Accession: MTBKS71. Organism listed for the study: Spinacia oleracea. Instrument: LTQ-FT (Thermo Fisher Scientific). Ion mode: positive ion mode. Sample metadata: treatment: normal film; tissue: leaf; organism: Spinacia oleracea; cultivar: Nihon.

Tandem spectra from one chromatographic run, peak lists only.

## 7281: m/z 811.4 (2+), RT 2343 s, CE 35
736.6 : 100;
680.1 : 68;
666.1 : 23;
737.4 : 19;
1164.5 : 16;
788.1 : 16;
1165.5 : 13;
681.0 : 12;
723.1 : 11;
722.3 : 9;
1065.4 : 9;
1222.6 : 8;
1221.5 : 8;
793.1 : 8

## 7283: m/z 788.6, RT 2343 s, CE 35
504.3 : 100;
603.5 : 99;
524.3 : 33;
680.4 : 31;
496.0 : 28;
548.3 : 23;
405.6 : 20;
747.8 : 19;
602.7 : 18;
237.9 : 14;
525.2 : 13;
770.7 : 12;
605.6 : 10;
319.3 : 10

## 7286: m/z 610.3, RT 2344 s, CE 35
448.2 : 100;
397.2 : 97;
398.3 : 24;
577.2 : 22;
449.3 : 22;
195.1 : 17;
365.2 : 13;
436.2 : 11;
368.2 : 10;
236.2 : 9;
578.2 : 9;
366.3 : 5;
174.2 : 3;
224.1 : 3

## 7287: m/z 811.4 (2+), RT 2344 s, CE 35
737.0 : 100;
680.5 : 77;
736.3 : 70;
679.8 : 48;
666.6 : 27;
788.2 : 27;
1164.4 : 25;
722.7 : 24;
1165.5 : 23;
665.8 : 19;
1221.6 : 15;
1222.5 : 13;
1065.4 : 11;
793.7 : 10

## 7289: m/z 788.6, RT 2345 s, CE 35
504.4 : 100;
524.4 : 66;
506.4 : 55;
603.8 : 39;
648.6 : 34;
603.1 : 25;
614.2 : 23;
605.5 : 21;
525.2 : 19;
532.2 : 17;
625.3 : 8;
496.4 : 8;
647.5 : 8;
353.3 : 8

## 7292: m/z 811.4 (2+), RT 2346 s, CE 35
737.0 : 100;
680.0 : 93;
736.3 : 85;
722.7 : 28;
1164.4 : 25;
666.4 : 24;
1165.5 : 24;
788.1 : 23;
665.8 : 18;
681.0 : 18;
1221.6 : 14;
793.1 : 14;
1065.4 : 13;
727.9 : 13

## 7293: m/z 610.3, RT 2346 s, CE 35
448.2 : 100;
397.2 : 92;
577.2 : 23;
398.3 : 22;
449.2 : 21;
195.1 : 18;
365.3 : 14;
436.2 : 11;
368.2 : 11;
578.3 : 10;
236.2 : 9;
366.3 : 6;
174.2 : 3;
437.2 : 3

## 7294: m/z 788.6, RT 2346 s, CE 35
504.3 : 100;
524.4 : 97;
603.3 : 94;
770.2 : 61;
506.6 : 49;
507.5 : 45;
492.2 : 34;
391.6 : 31;
417.5 : 18;
280.3 : 14;
392.4 : 12;
505.7 : 12;
450.0 : 11;
729.4 : 11

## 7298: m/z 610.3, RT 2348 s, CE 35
448.1 : 100;
397.3 : 98;
398.3 : 25;
449.3 : 23;
577.3 : 23;
195.1 : 18;
365.2 : 16;
436.1 : 14;
578.3 : 13;
368.2 : 12;
236.3 : 9;
366.2 : 6;
437.3 : 3;
592.3 : 3

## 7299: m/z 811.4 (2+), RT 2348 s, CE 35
736.6 : 100;
680.5 : 56;
679.8 : 33;
666.1 : 23;
1164.5 : 21;
722.7 : 19;
1165.4 : 17;
737.5 : 15;
788.5 : 13;
1221.5 : 10;
1222.5 : 9;
1065.4 : 9;
793.1 : 8;
787.8 : 8

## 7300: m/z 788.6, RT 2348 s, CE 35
504.5 : 100;
506.3 : 73;
603.6 : 58;
524.3 : 49;
503.9 : 35;
496.3 : 34;
509.4 : 33;
736.2 : 29;
605.6 : 24;
625.4 : 21;
646.5 : 20;
645.8 : 20;
317.4 : 19;
647.6 : 18

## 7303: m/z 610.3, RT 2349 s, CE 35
448.2 : 100;
397.2 : 96;
398.3 : 26;
449.2 : 24;
577.2 : 22;
195.2 : 17;
365.3 : 15;
436.2 : 13;
368.2 : 11;
236.2 : 9;
578.2 : 9;
366.3 : 4;
592.3 : 4;
369.2 : 3
